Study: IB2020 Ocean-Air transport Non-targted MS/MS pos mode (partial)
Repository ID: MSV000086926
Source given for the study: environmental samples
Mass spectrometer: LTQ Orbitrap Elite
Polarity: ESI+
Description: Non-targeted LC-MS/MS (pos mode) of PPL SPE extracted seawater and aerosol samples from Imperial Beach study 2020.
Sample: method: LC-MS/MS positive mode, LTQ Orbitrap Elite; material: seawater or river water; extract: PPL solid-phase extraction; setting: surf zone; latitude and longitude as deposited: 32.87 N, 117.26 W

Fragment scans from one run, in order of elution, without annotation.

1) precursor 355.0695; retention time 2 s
DOMINANT (> 20 %): [91.057	268.978	285.008	286.987	303.019	355.069]
INTERMEDIATE (5–20 %): [73.046	114.072	219.021]
MINOR (≤ 5 %): [75.015	94.999	228.151	263.081]

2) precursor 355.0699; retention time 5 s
DOMINANT (> 20 %): [91.057	268.977	285.008	286.988	303.018	355.068]
INTERMEDIATE (5–20 %): [73.046	114.073]
MINOR (≤ 5 %): [51.915	56.000	58.887	60.065	68.027	119.057	168.124	176.817	210.175]

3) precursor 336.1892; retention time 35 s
DOMINANT (> 20 %): [142.947	216.083	278.091]
INTERMEDIATE (5–20 %): [129.101	232.127	272.169	319.154]
MINOR (≤ 5 %): [58.962	146.871	172.166	238.910	262.111	318.168]

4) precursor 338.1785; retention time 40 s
DOMINANT (> 20 %): [103.038	201.073	211.062	218.138	293.113	320.117]
INTERMEDIATE (5–20 %): [145.905	200.128	292.083	321.107	321.145]

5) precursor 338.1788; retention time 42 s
DOMINANT (> 20 %): [59.032	60.888	103.039	142.186	148.816	162.076	176.092	211.062	218.138	257.101	264.082	320.076	320.115	321.141]

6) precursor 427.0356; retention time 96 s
DOMINANT (> 20 %): [269.112	271.128	427.034]
INTERMEDIATE (5–20 %): [285.106	299.123	300.130	409.233]
MINOR (≤ 5 %): [212.056	213.086	241.116	244.081	253.119	283.127	391.221	409.118]

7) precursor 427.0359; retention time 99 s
DOMINANT (> 20 %): [269.113	271.128	427.035]
INTERMEDIATE (5–20 %): [285.108	299.123	300.130	409.232]
MINOR (≤ 5 %): [212.055	213.087	239.101	241.117	244.082	253.118	257.077	283.128	391.222]

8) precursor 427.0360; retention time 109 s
DOMINANT (> 20 %): [269.112	271.128	427.035]
INTERMEDIATE (5–20 %): [285.108	299.123	300.131]
MINOR (≤ 5 %): [212.054	213.086	237.086	241.118	244.080	253.118	257.075	283.129]

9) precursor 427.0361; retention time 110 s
DOMINANT (> 20 %): [269.112	271.128	427.035]
INTERMEDIATE (5–20 %): [285.107	299.123	300.131]
MINOR (≤ 5 %): [203.079	213.086	241.118	244.081	253.119	283.128]

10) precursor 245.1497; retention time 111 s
DOMINANT (> 20 %): [86.096	103.038	143.117	171.112	188.127	245.150]
INTERMEDIATE (5–20 %): [132.101]
MINOR (≤ 5 %): [57.033	189.123	199.112]

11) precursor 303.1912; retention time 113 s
DOMINANT (> 20 %): [70.065	183.149	206.138	285.180	303.193]
INTERMEDIATE (5–20 %): [86.096	188.127	211.107	211.143	216.122	229.118]
MINOR (≤ 5 %): [103.038]

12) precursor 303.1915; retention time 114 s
DOMINANT (> 20 %): [70.065	183.149	206.138	285.180	303.192]
INTERMEDIATE (5–20 %): [86.096	188.127	211.107	211.143	216.123]
MINOR (≤ 5 %): [229.118]

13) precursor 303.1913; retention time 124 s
DOMINANT (> 20 %): [70.065	183.149	206.138	285.180	303.192]
INTERMEDIATE (5–20 %): [86.096	188.127	190.107	211.143	216.122]
MINOR (≤ 5 %): [103.038	211.108]

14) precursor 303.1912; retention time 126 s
DOMINANT (> 20 %): [70.065	183.149	190.107	206.138	285.180	303.192]
INTERMEDIATE (5–20 %): [86.096	188.128	211.143	216.122]
MINOR (≤ 5 %): [103.038]

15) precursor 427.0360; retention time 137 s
DOMINANT (> 20 %): [269.112	271.128	427.035]
INTERMEDIATE (5–20 %): [285.107	299.122]
MINOR (≤ 5 %): [212.055	213.086	239.101	241.117	244.081	253.117	257.076	283.129	300.131]

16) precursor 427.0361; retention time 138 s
DOMINANT (> 20 %): [269.113	271.128	427.035]
INTERMEDIATE (5–20 %): [244.081	285.107	299.123	300.131]
MINOR (≤ 5 %): [212.055	213.087	239.103	241.118	253.118	257.077	283.129]

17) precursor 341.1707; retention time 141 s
DOMINANT (> 20 %): [120.080	221.128	222.112	240.122	249.123	280.116	323.124	323.160	341.173]
INTERMEDIATE (5–20 %): [74.060	91.054	101.071	103.038	203.118	231.113	295.129	305.114	305.150]
MINOR (≤ 5 %): [178.086	277.117	281.114	324.107]

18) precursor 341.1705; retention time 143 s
DOMINANT (> 20 %): [120.080	221.128	222.112	240.122	249.123	323.160	341.172]
INTERMEDIATE (5–20 %): [74.060	91.054	101.070	103.039	176.107	203.118	231.113	280.117	295.128	305.112	305.144	322.991	323.123]
MINOR (≤ 5 %): [178.085	324.109]

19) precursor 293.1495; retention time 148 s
DOMINANT (> 20 %): [293.151]
INTERMEDIATE (5–20 %): [275.139]
MINOR (≤ 5 %): [112.076	124.076	136.076	167.081	230.118	231.113	231.148	247.111	247.145	248.091	248.128	249.124	249.159	257.129	261.121	264.124	265.120	265.155	275.103	276.125]

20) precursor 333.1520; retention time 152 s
DOMINANT (> 20 %): [333.149]
MINOR (≤ 5 %): [187.111	244.098	255.101	259.110	269.080	273.087	273.121	287.098	287.133	289.121	289.154	289.191	301.117	305.115	305.150	315.097	315.133	315.168	316.117]

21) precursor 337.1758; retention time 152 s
DOMINANT (> 20 %): [70.065	120.080	217.133	240.122	319.165	337.177]
INTERMEDIATE (5–20 %): [222.112	245.129	250.107	319.091	319.128]
MINOR (≤ 5 %): [103.038	148.075	224.094	291.133]

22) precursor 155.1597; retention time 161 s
DOMINANT (> 20 %): [92.060	121.098	155.159]
INTERMEDIATE (5–20 %): [91.054]

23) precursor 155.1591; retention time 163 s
DOMINANT (> 20 %): [92.060	121.098	155.159]
INTERMEDIATE (5–20 %): [91.054]

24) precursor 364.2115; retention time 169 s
DOMINANT (> 20 %): [364.210]
MINOR (≤ 5 %): [274.145	290.103	292.120	300.120	318.098	318.135	319.127	320.188	328.117	332.183	336.107	336.145	346.091	346.132	346.167	347.123	347.158]

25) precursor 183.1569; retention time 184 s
DOMINANT (> 20 %): [165.146]
INTERMEDIATE (5–20 %): [183.157]
MINOR (≤ 5 %): [155.085]

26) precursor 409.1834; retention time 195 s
DOMINANT (> 20 %): [409.186]
INTERMEDIATE (5–20 %): [391.145]
MINOR (≤ 5 %): [164.070	243.101	281.117	289.110	299.127	317.105	317.144	327.123	331.124	335.121	345.133	347.149	349.136	363.155	373.137	374.124	377.135	391.103	391.184	392.132]

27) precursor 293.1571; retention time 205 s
DOMINANT (> 20 %): [171.120	293.157]
INTERMEDIATE (5–20 %): [172.124	275.147]
MINOR (≤ 5 %): [105.033]

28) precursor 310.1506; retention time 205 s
DOMINANT (> 20 %): [310.151]
INTERMEDIATE (5–20 %): [264.122	292.079	292.116]
MINOR (≤ 5 %): [218.116	220.131	222.111	232.095	236.090	236.126	246.074	246.112	248.127	250.106	250.127	264.083	274.108	274.141	282.133	292.152	292.188	292.224]

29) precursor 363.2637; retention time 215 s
DOMINANT (> 20 %): [363.263]
MINOR (≤ 5 %): [345.141	346.128]

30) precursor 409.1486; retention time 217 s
DOMINANT (> 20 %): [391.142	409.144]
INTERMEDIATE (5–20 %): [257.117	285.111	289.107	299.127	317.139	317.193	327.122	345.132	349.133	363.151	365.118	365.160	373.132	391.184]
MINOR (≤ 5 %): [303.122	316.190	335.157	347.111	347.149	391.098]

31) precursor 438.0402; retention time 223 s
DOMINANT (> 20 %): [238.106	252.122	266.138	296.112	311.135]
INTERMEDIATE (5–20 %): [87.031	146.044	166.098	173.095	191.106	192.101	213.935	220.096	220.132	248.127	251.114	264.122	265.130	267.141	293.125	310.127	438.039]

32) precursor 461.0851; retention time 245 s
DOMINANT (> 20 %): [461.087]
INTERMEDIATE (5–20 %): [81.069	93.069	113.023	121.064	121.101	122.109	131.015	147.116	161.026	161.132	163.075	171.116	181.086	185.132	198.961	208.982	229.088	231.137	232.145	249.013	443.069]

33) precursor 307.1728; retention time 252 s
DOMINANT (> 20 %): [185.136	307.172]
INTERMEDIATE (5–20 %): [186.139]

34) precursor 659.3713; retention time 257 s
DOMINANT (> 20 %): [658.367	659.369]

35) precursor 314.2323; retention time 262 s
DOMINANT (> 20 %): [246.169	314.234]
INTERMEDIATE (5–20 %): [86.059	154.122]
MINOR (≤ 5 %): [69.069	71.049	84.080	143.070	178.107	254.210]

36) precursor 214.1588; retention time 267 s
DOMINANT (> 20 %): [213.069	214.158]
INTERMEDIATE (5–20 %): [214.076	214.124]

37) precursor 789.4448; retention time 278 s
DOMINANT (> 20 %): [789.441]
MINOR (≤ 5 %): [789.565	789.622]

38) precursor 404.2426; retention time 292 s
DOMINANT (> 20 %): [344.220]
INTERMEDIATE (5–20 %): [386.159]
MINOR (≤ 5 %): [358.165]

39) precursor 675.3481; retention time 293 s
DOMINANT (> 20 %): [176.106	601.346	675.346]
INTERMEDIATE (5–20 %): [602.349]
MINOR (≤ 5 %): [177.111	206.117	234.112	603.354]

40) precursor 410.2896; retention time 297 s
DOMINANT (> 20 %): [410.288]
MINOR (≤ 5 %): [252.159	392.278]

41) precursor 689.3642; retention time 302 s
DOMINANT (> 20 %): [190.122	248.127	615.361	689.361]
INTERMEDIATE (5–20 %): [220.132	616.364]
MINOR (≤ 5 %): [191.126	221.135	249.130	307.164	533.285]

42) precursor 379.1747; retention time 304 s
DOMINANT (> 20 %): [379.171]
INTERMEDIATE (5–20 %): [235.131	269.153	273.146	281.152	287.127	287.162	297.146	301.142	305.175	315.121	315.157	319.155	333.168	343.151	361.126	361.162]
MINOR (≤ 5 %): [241.121	259.131	283.131	317.135	333.132]

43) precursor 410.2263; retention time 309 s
DOMINANT (> 20 %): [392.215	410.223]
MINOR (≤ 5 %): [354.241]

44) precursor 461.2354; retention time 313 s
DOMINANT (> 20 %): [461.229]
INTERMEDIATE (5–20 %): [121.100	127.038	149.095	161.000	163.074	201.090	227.106	229.122	323.163	325.140	341.172	351.157	369.167	379.187	397.159	397.205	399.176	415.173	417.188	443.160	443.215]

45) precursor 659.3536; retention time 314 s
DOMINANT (> 20 %): [176.106	585.352	659.352]
INTERMEDIATE (5–20 %): [586.355]
MINOR (≤ 5 %): [177.110	206.117	234.112	235.115	587.358]

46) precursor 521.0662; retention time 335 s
DOMINANT (> 20 %): [89.931	100.853	127.038	133.100	151.075	170.906	191.899	203.105	207.158	217.121	231.137	237.889	245.115	287.164	288.841	335.759	393.186	429.143	429.189	453.244	503.186	509.212]

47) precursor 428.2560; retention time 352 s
DOMINANT (> 20 %): [428.252]
INTERMEDIATE (5–20 %): [189.062	392.277]
MINOR (≤ 5 %): [62.905	63.013	102.998	105.046	116.990	161.185	198.889	246.227	361.164]

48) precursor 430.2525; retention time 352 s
DOMINANT (> 20 %): [430.252]
MINOR (≤ 5 %): [252.158	290.132	392.278	393.282]

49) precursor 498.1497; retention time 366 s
DOMINANT (> 20 %): [271.229]
INTERMEDIATE (5–20 %): [229.182	272.233	303.218	329.197	371.244]
MINOR (≤ 5 %): [218.190	270.221	342.205	498.148]

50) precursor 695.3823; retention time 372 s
DOMINANT (> 20 %): [362.187	380.196	549.226	695.384]
INTERMEDIATE (5–20 %): [133.864	135.081	136.113	139.859	196.034	203.976	221.891	226.139	234.148	262.851	311.164	344.856	371.077	384.133	531.208	562.778]

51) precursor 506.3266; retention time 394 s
DOMINANT (> 20 %): [474.216	506.326]
INTERMEDIATE (5–20 %): [370.213	456.205]
MINOR (≤ 5 %): [142.086	145.101	206.190	270.133	275.127	286.215	347.956	352.200	402.222	408.285	414.193	420.227	438.189	446.207]

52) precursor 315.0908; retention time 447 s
DOMINANT (> 20 %): [315.089]
MINOR (≤ 5 %): [157.101	187.111	188.081	213.126	226.216	227.141	237.125	241.121	241.158	241.193	255.137	255.173	269.152	269.189	273.148	283.169	287.163	287.198	297.147	297.184	298.237]

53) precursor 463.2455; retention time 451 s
DOMINANT (> 20 %): [81.069	83.049	107.085	109.100	131.085	133.100	135.079	151.074	159.115	173.094	175.111	185.132	187.111	191.106	193.122	203.106	205.122	283.168	313.176	335.144	371.219	445.263]

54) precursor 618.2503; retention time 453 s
DOMINANT (> 20 %): [292.262	310.273]
INTERMEDIATE (5–20 %): [107.085	257.224	262.251	274.253	275.235	420.171	454.310	490.337]
MINOR (≤ 5 %): [93.069	117.069	145.100	159.115	280.264	391.707]

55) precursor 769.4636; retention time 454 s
DOMINANT (> 20 %): [710.433	769.457]
INTERMEDIATE (5–20 %): [65.048	80.986	104.101	141.844	174.119	181.996	182.844	216.163	283.137	473.459	561.142]

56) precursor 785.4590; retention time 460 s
DOMINANT (> 20 %): [785.455]
INTERMEDIATE (5–20 %): [707.417	725.438]
MINOR (≤ 5 %): [67.937	67.970	67.980	69.936	76.031	83.987	96.894	136.047	140.146	144.096	251.025	363.392	477.771	588.285	666.816	704.321]

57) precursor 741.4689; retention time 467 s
DOMINANT (> 20 %): [741.467]
INTERMEDIATE (5–20 %): [65.087	78.106	83.967	86.036	98.995	122.017	131.106	132.912	220.844	294.768	346.423	460.661	461.305	628.678	681.439	692.171]

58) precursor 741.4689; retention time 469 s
DOMINANT (> 20 %): [741.466]
INTERMEDIATE (5–20 %): [681.444	682.449]
MINOR (≤ 5 %): [663.435	664.430	723.451	724.445]

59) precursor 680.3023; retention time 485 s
DOMINANT (> 20 %): [156.101	282.205	310.200	322.237	438.112	460.340	516.366	534.377	552.388	680.296]
INTERMEDIATE (5–20 %): [196.133	208.169	236.164	264.196	292.190	364.076	442.328	450.147	478.350	498.357	644.275	662.290]

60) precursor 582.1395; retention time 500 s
DOMINANT (> 20 %): [510.185	546.161]
INTERMEDIATE (5–20 %): [474.209	582.139]
MINOR (≤ 5 %): [330.165	343.091	456.169]

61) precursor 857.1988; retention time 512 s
DOMINANT (> 20 %): [531.253	693.305	695.320]
INTERMEDIATE (5–20 %): [347.095	519.166	533.269	565.351]
MINOR (≤ 5 %): [80.899	88.941	92.103	109.894	138.896	184.074	442.032	660.372	831.114]

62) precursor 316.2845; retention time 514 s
DOMINANT (> 20 %): [88.075	106.086	255.231	316.285]
MINOR (≤ 5 %): [70.065]

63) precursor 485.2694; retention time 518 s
DOMINANT (> 20 %): [139.015	285.242]
INTERMEDIATE (5–20 %): [213.052	286.245	405.239]
MINOR (≤ 5 %): [201.034]
